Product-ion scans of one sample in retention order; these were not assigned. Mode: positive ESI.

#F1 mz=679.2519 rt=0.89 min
* {337.107, 54}
* {338.109, 10}
* {339.114, 5}
* {365.135, 100}
* {366.047, 6}
* {366.139, 18}
* {367.146, 2}
* {489.061, 2}
* {535.325, 2}
* {556.578, 2}

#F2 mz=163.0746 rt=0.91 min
* {83.047, 8}
* {91.055, 9}
* {105.032, 27}
* {106.030, 6}
* {128.064, 14}
* {145.091, 8}
* {163.073, 100}

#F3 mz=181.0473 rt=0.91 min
* {111.065, 10}
* {141.961, 13}
* {165.057, 16}
* {181.047, 100}

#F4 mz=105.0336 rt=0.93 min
* {86.052, 8}
* {105.034, 100}

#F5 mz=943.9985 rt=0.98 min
* {232.073, 15}
* {283.977, 10}
* {315.096, 7}
* {344.994, 4}
* {408.212, 11}
* {502.142, 5}
* {505.181, 3}
* {565.948, 14}
* {631.024, 8}
* {838.891, 4}
* {929.159, 4}
* {944.009, 100}

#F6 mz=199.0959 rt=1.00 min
* {108.053, 75}
* {111.069, 50}
* {121.062, 78}
* {139.080, 66}
* {153.034, 58}
* {157.076, 75}
* {163.023, 19}
* {163.082, 100}
* {176.972, 77}
* {181.112, 83}
* {181.156, 45}

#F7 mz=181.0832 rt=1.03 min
* {93.070, 10}
* {97.104, 11}
* {124.078, 16}
* {139.966, 11}
* {159.969, 22}
* {162.055, 20}
* {177.985, 12}
* {181.082, 100}

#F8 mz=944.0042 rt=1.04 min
* {197.085, 8}
* {263.088, 12}
* {265.969, 9}
* {339.913, 7}
* {358.059, 7}
* {401.085, 7}
* {468.963, 8}
* {474.884, 6}
* {479.028, 8}
* {502.293, 12}
* {618.935, 13}
* {625.036, 8}
* {663.350, 11}
* {667.781, 9}
* {709.086, 5}
* {915.315, 7}
* {941.034, 6}
* {943.993, 100}

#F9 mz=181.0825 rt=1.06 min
* {105.025, 7}
* {163.076, 10}
* {181.086, 100}

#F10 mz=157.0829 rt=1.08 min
* {93.067, 5}
* {97.065, 9}
* {106.970, 16}
* {112.086, 6}
* {124.975, 10}
* {139.078, 8}
* {157.083, 100}

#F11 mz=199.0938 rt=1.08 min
* {164.139, 16}
* {165.041, 7}
* {181.167, 17}
* {182.125, 29}
* {199.092, 100}

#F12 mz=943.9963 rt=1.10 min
* {252.991, 47}
* {285.129, 32}
* {312.101, 34}
* {321.018, 49}
* {353.178, 11}
* {494.976, 66}
* {508.020, 60}
* {545.984, 100}
* {678.005, 22}
* {831.035, 29}
* {926.622, 11}

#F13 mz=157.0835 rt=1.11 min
* {97.045, 10}
* {113.058, 10}
* {139.073, 5}
* {157.082, 100}

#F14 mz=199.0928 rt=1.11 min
* {104.988, 18}
* {111.031, 28}
* {123.035, 29}
* {158.961, 34}
* {181.013, 22}
* {181.079, 43}
* {181.152, 37}
* {199.091, 100}

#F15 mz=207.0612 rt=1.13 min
* {90.926, 26}
* {102.055, 30}
* {105.034, 41}
* {106.035, 17}
* {191.093, 13}
* {205.017, 26}
* {207.058, 100}

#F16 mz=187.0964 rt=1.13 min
* {96.037, 21}
* {107.084, 41}
* {127.069, 24}
* {141.088, 28}
* {160.972, 36}
* {169.050, 31}
* {169.084, 100}
* {169.878, 6}
* {170.057, 19}
* {180.983, 26}

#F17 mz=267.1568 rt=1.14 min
* {105.036, 21}
* {137.123, 25}
* {205.201, 22}
* {213.129, 7}
* {231.141, 16}
* {245.051, 14}
* {247.098, 18}
* {251.174, 16}
* {251.239, 24}
* {267.157, 100}

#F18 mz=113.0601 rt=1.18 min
* {95.043, 12}
* {113.059, 100}

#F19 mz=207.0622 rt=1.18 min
* {97.003, 19}
* {99.038, 26}
* {105.034, 41}
* {162.095, 18}
* {182.966, 11}
* {207.059, 100}

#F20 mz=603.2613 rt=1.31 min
* {240.091, 13}
* {242.983, 13}
* {252.987, 10}
* {261.107, 34}
* {262.107, 18}
* {289.123, 9}
* {339.198, 10}
* {340.174, 12}
* {347.119, 13}
* {365.132, 100}
* {366.116, 21}
* {366.144, 44}
* {366.192, 10}
* {393.060, 12}
* {409.094, 9}
* {454.931, 11}
* {461.063, 9}
* {495.103, 10}

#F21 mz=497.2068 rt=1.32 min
* {183.098, 4}
* {205.160, 4}
* {223.020, 4}
* {233.078, 4}
* {261.057, 6}
* {261.106, 17}
* {262.095, 4}
* {284.177, 6}
* {285.061, 5}
* {337.005, 4}
* {337.103, 100}
* {338.087, 11}
* {338.115, 13}
* {364.053, 5}
* {365.088, 5}
* {365.136, 5}
* {437.174, 6}
* {441.141, 4}

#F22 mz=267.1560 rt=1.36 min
* {111.112, 33}
* {181.046, 19}
* {205.202, 15}
* {206.173, 16}
* {211.133, 17}
* {215.011, 24}
* {231.144, 18}
* {245.022, 10}
* {249.130, 28}
* {267.153, 100}

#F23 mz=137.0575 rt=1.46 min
* {91.057, 19}
* {111.045, 18}
* {137.056, 100}

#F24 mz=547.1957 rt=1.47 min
* {233.076, 16}
* {337.104, 100}
* {338.108, 24}
* {339.122, 3}

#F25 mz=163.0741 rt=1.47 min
* {105.028, 38}
* {163.072, 100}

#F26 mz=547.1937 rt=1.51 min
* {233.079, 15}
* {234.079, 3}
* {337.028, 4}
* {337.105, 100}
* {338.109, 23}

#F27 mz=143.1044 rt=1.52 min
* {97.971, 12}
* {107.066, 18}
* {107.089, 17}
* {120.980, 14}
* {125.096, 48}
* {143.105, 100}

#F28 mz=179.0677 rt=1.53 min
* {101.021, 22}
* {132.082, 13}
* {137.042, 18}
* {137.060, 7}
* {175.067, 22}
* {179.066, 100}

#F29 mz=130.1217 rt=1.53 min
* {95.086, 24}
* {102.973, 17}
* {113.099, 29}
* {130.125, 100}

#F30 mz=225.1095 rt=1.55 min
* {149.134, 21}
* {151.113, 30}
* {185.175, 5}
* {207.126, 28}
* {214.989, 22}
* {217.091, 36}
* {222.063, 28}
* {225.110, 100}

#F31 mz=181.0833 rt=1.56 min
* {119.043, 2}
* {121.101, 2}
* {123.048, 3}
* {141.939, 3}
* {157.929, 2}
* {159.969, 2}
* {165.086, 1}
* {178.116, 1}
* {181.082, 100}

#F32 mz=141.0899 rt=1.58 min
* {90.949, 10}
* {95.086, 26}
* {97.062, 8}
* {113.077, 20}
* {113.102, 25}
* {125.096, 7}
* {141.094, 100}

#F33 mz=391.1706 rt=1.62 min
* {105.024, 5}
* {105.034, 7}
* {181.034, 7}
* {181.074, 5}
* {221.079, 8}
* {232.958, 5}
* {232.999, 14}
* {233.077, 100}
* {233.983, 6}
* {234.041, 12}
* {234.076, 28}
* {235.102, 7}
* {257.032, 9}
* {321.208, 8}
* {343.971, 8}
* {347.191, 6}
* {371.067, 7}
* {389.246, 8}

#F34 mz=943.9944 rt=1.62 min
* {139.034, 6}
* {237.161, 8}
* {242.886, 9}
* {319.211, 6}
* {383.066, 10}
* {469.032, 6}
* {506.035, 6}
* {509.045, 6}
* {525.091, 7}
* {553.147, 4}
* {689.169, 6}
* {708.115, 6}
* {755.302, 6}
* {763.079, 6}
* {784.998, 10}
* {805.161, 4}
* {820.452, 4}
* {943.992, 100}

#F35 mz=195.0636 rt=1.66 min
* {134.009, 9}
* {142.081, 16}
* {167.030, 8}
* {178.055, 11}
* {189.047, 14}
* {195.062, 100}

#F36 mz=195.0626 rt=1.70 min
* {135.050, 6}
* {161.095, 5}
* {195.062, 100}

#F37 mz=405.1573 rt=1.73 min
* {103.086, 17}
* {183.098, 9}
* {217.090, 8}
* {218.017, 13}
* {223.061, 8}
* {223.138, 11}
* {232.997, 9}
* {233.075, 100}
* {234.081, 18}
* {235.004, 13}
* {243.065, 10}
* {243.089, 11}
* {253.016, 9}
* {265.082, 8}
* {281.031, 7}
* {306.958, 7}
* {388.067, 9}
* {402.971, 7}

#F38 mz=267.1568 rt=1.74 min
* {81.073, 55}
* {207.135, 14}
* {215.098, 30}
* {221.092, 57}
* {244.959, 58}
* {249.072, 60}
* {249.140, 54}
* {258.867, 30}
* {267.153, 100}

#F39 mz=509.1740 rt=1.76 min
* {160.996, 14}
* {186.050, 11}
* {207.135, 10}
* {261.110, 12}
* {265.065, 8}
* {269.109, 8}
* {272.981, 11}
* {273.059, 9}
* {299.123, 10}
* {299.160, 10}
* {303.095, 8}
* {337.026, 8}
* {337.105, 100}
* {338.097, 28}
* {353.199, 10}
* {383.057, 12}
* {454.016, 10}
* {498.485, 14}

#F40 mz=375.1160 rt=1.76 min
* {99.047, 12}
* {149.061, 11}
* {173.160, 11}
* {196.035, 15}
* {215.103, 10}
* {232.093, 14}
* {233.086, 24}
* {247.018, 9}
* {263.090, 10}
* {277.070, 9}
* {282.081, 13}
* {313.131, 12}
* {315.102, 11}
* {353.162, 14}
* {355.124, 13}
* {373.141, 11}
* {373.207, 16}
* {375.116, 100}

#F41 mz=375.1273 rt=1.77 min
* {98.968, 12}
* {149.051, 23}
* {185.079, 5}
* {229.040, 7}
* {231.085, 9}
* {233.069, 12}
* {258.168, 8}
* {261.101, 7}
* {281.220, 10}
* {313.116, 6}
* {328.968, 7}
* {329.076, 9}
* {333.125, 10}
* {334.150, 8}
* {346.069, 6}
* {357.120, 6}
* {373.126, 8}
* {375.128, 100}

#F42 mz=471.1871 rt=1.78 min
* {163.069, 7}
* {188.127, 8}
* {215.027, 6}
* {219.050, 4}
* {225.111, 5}
* {233.059, 10}
* {245.074, 7}
* {253.069, 7}
* {261.064, 9}
* {261.111, 100}
* {262.101, 16}
* {267.150, 4}
* {305.018, 4}
* {307.071, 5}
* {337.100, 15}
* {348.086, 9}
* {469.041, 4}
* {469.117, 4}

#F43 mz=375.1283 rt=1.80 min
* {131.985, 7}
* {149.043, 11}
* {164.925, 13}
* {177.056, 9}
* {193.007, 8}
* {231.083, 8}
* {241.074, 10}
* {261.108, 7}
* {265.103, 8}
* {282.105, 8}
* {283.014, 8}
* {285.008, 11}
* {297.079, 12}
* {315.108, 8}
* {315.134, 14}
* {346.055, 10}
* {357.094, 11}
* {375.127, 100}

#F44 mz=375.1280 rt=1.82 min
* {142.930, 8}
* {149.057, 8}
* {153.054, 6}
* {183.092, 4}
* {217.066, 6}
* {233.057, 11}
* {248.994, 8}
* {256.955, 6}
* {261.108, 11}
* {273.113, 8}
* {275.067, 4}
* {305.068, 7}
* {315.069, 5}
* {345.144, 5}
* {363.153, 6}
* {373.153, 13}
* {375.124, 100}

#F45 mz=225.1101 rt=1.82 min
* {165.915, 8}
* {174.964, 7}
* {186.975, 7}
* {209.147, 9}
* {215.027, 8}
* {221.019, 10}
* {225.110, 100}

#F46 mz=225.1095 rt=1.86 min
* {126.056, 12}
* {135.042, 16}
* {179.044, 8}
* {181.008, 14}
* {197.007, 12}
* {207.102, 19}
* {208.103, 14}
* {208.128, 17}
* {225.111, 100}

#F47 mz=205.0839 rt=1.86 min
* {99.073, 55}
* {105.034, 64}
* {148.825, 100}
* {158.075, 90}
* {160.947, 57}
* {169.067, 61}
* {171.084, 69}

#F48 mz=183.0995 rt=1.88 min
* {93.074, 8}
* {95.084, 6}
* {99.046, 6}
* {109.064, 6}
* {125.058, 8}
* {137.090, 6}
* {141.954, 6}
* {152.028, 4}
* {155.099, 10}
* {159.963, 7}
* {161.019, 4}
* {165.083, 14}
* {166.028, 4}
* {166.053, 4}
* {167.050, 6}
* {177.980, 3}
* {183.097, 100}

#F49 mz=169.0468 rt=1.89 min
* {82.007, 81}
* {105.033, 60}
* {109.024, 100}
* {116.982, 47}
* {126.033, 57}
* {141.059, 100}
* {151.062, 84}
* {152.076, 55}

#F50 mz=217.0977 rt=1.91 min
* {105.032, 17}
* {112.126, 12}
* {141.116, 17}
* {144.082, 55}
* {165.076, 8}
* {173.089, 16}
* {173.116, 11}
* {179.047, 21}
* {183.096, 51}
* {187.083, 11}
* {188.076, 11}
* {189.033, 13}
* {205.085, 17}
* {206.018, 11}
* {207.073, 16}
* {211.194, 10}
* {215.016, 8}
* {217.094, 100}

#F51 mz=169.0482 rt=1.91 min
* {123.060, 9}
* {123.086, 7}
* {124.066, 9}
* {126.028, 6}
* {133.052, 6}
* {141.032, 6}
* {141.054, 9}
* {150.034, 13}
* {165.153, 10}
* {169.048, 100}

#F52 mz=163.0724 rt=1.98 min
* {105.036, 61}
* {123.073, 14}
* {163.075, 100}

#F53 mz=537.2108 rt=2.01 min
* {206.035, 3}
* {225.106, 11}
* {283.030, 4}
* {303.021, 3}
* {303.062, 3}
* {303.087, 4}
* {325.019, 4}
* {325.191, 4}
* {336.986, 4}
* {337.040, 11}
* {337.105, 100}
* {338.058, 3}
* {338.113, 16}
* {339.106, 6}
* {339.225, 4}
* {365.018, 3}
* {365.128, 5}
* {445.195, 4}

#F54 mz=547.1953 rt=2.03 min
* {233.075, 10}
* {337.103, 100}
* {338.111, 17}
* {339.113, 2}

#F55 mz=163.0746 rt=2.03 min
* {105.025, 23}
* {163.073, 100}

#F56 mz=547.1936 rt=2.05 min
* {233.077, 12}
* {234.083, 3}
* {259.055, 2}
* {337.103, 100}
* {338.109, 15}
* {339.118, 4}
* {365.138, 3}

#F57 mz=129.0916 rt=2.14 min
* {83.075, 19}
* {83.091, 29}
* {93.073, 22}
* {111.079, 85}
* {112.067, 18}
* {112.087, 21}
* {129.088, 100}

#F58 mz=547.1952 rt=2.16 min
* {233.077, 17}
* {337.102, 100}
* {338.060, 3}
* {338.109, 22}
* {339.086, 2}
* {339.110, 2}

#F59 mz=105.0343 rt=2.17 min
* {104.111, 24}
* {105.035, 100}

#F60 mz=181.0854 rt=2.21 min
* {81.074, 11}
* {95.052, 13}
* {105.040, 12}
* {123.045, 9}
* {135.083, 14}
* {139.038, 6}
* {159.975, 11}
* {163.036, 10}
* {163.075, 9}
* {165.064, 7}
* {165.088, 6}
* {175.037, 9}
* {181.083, 100}

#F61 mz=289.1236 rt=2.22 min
* {97.029, 10}
* {127.069, 10}
* {144.107, 11}
* {154.062, 14}
* {169.058, 11}
* {197.084, 13}
* {199.003, 14}
* {199.057, 15}
* {200.988, 11}
* {211.042, 12}
* {247.123, 11}
* {253.142, 10}
* {261.070, 11}
* {265.071, 10}
* {271.150, 11}
* {272.187, 12}
* {276.996, 10}
* {289.125, 100}

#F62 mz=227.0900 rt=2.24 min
* {101.029, 14}
* {107.084, 12}
* {124.121, 16}
* {151.076, 14}
* {164.039, 12}
* {166.060, 16}
* {167.047, 19}
* {167.073, 19}
* {169.042, 14}
* {178.063, 55}
* {182.094, 17}
* {191.073, 18}
* {195.069, 25}
* {209.004, 12}
* {209.079, 32}
* {210.091, 18}
* {225.037, 12}
* {227.088, 100}

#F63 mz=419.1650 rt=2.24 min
* {149.037, 5}
* {151.078, 5}
* {185.072, 9}
* {197.120, 6}
* {208.994, 8}
* {209.020, 8}
* {209.081, 44}
* {210.091, 10}
* {215.134, 7}
* {223.095, 9}
* {233.076, 100}
* {234.072, 18}
* {235.098, 7}
* {257.135, 8}
* {259.101, 7}
* {261.107, 11}
* {303.074, 9}
* {319.105, 7}

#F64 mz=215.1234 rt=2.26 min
* {101.014, 8}
* {111.069, 9}
* {123.075, 9}
* {139.042, 5}
* {139.079, 14}
* {143.072, 10}
* {149.130, 12}
* {155.075, 11}
* {170.144, 9}
* {173.039, 9}
* {179.078, 12}
* {181.060, 11}
* {189.050, 12}
* {197.084, 11}
* {197.114, 13}
* {198.148, 30}
* {199.158, 9}
* {215.124, 100}

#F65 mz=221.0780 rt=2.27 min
* {95.049, 19}
* {148.052, 12}
* {159.115, 11}
* {169.042, 10}
* {170.821, 4}
* {177.134, 16}
* {190.043, 13}
* {195.089, 18}
* {205.191, 8}
* {215.031, 16}
* {221.075, 100}

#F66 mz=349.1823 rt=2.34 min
* {131.057, 36}
* {182.070, 33}
* {185.049, 51}
* {185.080, 77}
* {207.110, 34}
* {227.102, 34}
* {239.108, 100}
* {240.138, 46}
* {259.118, 53}
* {283.058, 37}
* {283.097, 34}
* {301.104, 36}
* {315.117, 60}
* {333.061, 50}
* {333.168, 36}
* {347.080, 38}
* {347.180, 64}
* {347.209, 45}

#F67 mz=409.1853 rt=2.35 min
* {123.118, 6}
* {177.056, 5}
* {193.080, 5}
* {209.121, 5}
* {211.062, 6}
* {217.069, 6}
* {220.090, 6}
* {228.140, 4}
* {233.012, 5}
* {233.084, 8}
* {251.111, 4}
* {265.139, 5}
* {293.123, 5}
* {311.191, 5}
* {365.170, 4}
* {391.142, 4}
* {407.197, 11}
* {409.186, 100}

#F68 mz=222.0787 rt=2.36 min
* {84.961, 100}
* {95.052, 38}
* {111.045, 83}
* {143.087, 60}
* {153.952, 87}
* {159.116, 75}
* {163.082, 89}
* {180.999, 81}
* {181.076, 62}
* {207.024, 95}

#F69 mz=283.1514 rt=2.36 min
* {97.104, 11}
* {99.040, 9}
* {105.036, 24}
* {157.125, 10}
* {163.082, 10}
* {170.059, 10}
* {171.144, 10}
* {177.110, 20}
* {206.195, 12}
* {209.118, 15}
* {243.074, 9}
* {249.171, 10}
* {264.132, 12}
* {265.253, 21}
* {266.265, 10}
* {281.118, 13}
* {281.145, 10}
* {283.149, 100}

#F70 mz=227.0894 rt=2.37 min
* {99.077, 2}
* {140.046, 3}
* {149.060, 3}
* {149.101, 2}
* {155.068, 20}
* {157.100, 3}
* {165.084, 2}
* {170.121, 2}
* {173.079, 2}
* {180.989, 2}
* {181.052, 28}
* {182.058, 2}
* {191.114, 2}
* {209.082, 10}
* {210.085, 2}
* {211.086, 3}
* {211.132, 2}
* {227.089, 100}

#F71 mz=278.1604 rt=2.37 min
* {105.037, 14}
* {114.051, 7}
* {118.050, 22}
* {174.088, 7}
* {184.089, 11}
* {189.075, 8}
* {189.108, 12}
* {201.099, 10}
* {201.133, 10}
* {204.049, 8}
* {212.147, 10}
* {215.017, 12}
* {228.163, 11}
* {254.076, 9}
* {258.169, 11}
* {259.166, 8}
* {261.142, 10}
* {278.160, 100}

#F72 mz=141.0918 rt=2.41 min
* {95.087, 24}
* {123.076, 27}
* {124.088, 19}
* {131.979, 37}
* {141.089, 100}

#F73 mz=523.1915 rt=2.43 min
* {105.034, 8}
* {132.038, 7}
* {211.098, 8}
* {221.117, 8}
* {277.069, 14}
* {283.100, 9}
* {283.154, 15}
* {285.133, 7}
* {297.059, 11}
* {301.787, 9}
* {311.109, 7}
* {311.254, 8}
* {323.138, 8}
* {337.015, 10}
* {337.104, 100}
* {338.098, 17}
* {338.190, 7}
* {371.077, 9}

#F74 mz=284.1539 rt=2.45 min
* {97.091, 30}
* {139.084, 22}
* {163.142, 22}
* {185.078, 30}
* {187.117, 18}
* {193.076, 32}
* {205.127, 27}
* {211.087, 24}
* {213.112, 21}
* {214.186, 18}
* {225.093, 18}
* {243.038, 23}
* {249.111, 25}
* {264.215, 19}
* {265.140, 59}
* {265.252, 27}
* {267.130, 20}
* {284.154, 100}

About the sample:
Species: Homo sapiens
MS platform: maXis
This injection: material: skin swab; extract: 80% methanol; clinical group: deceased; method: reverse phase C18, positive ESI, maXis II; treatment: decomposition of donor body outdoors
Data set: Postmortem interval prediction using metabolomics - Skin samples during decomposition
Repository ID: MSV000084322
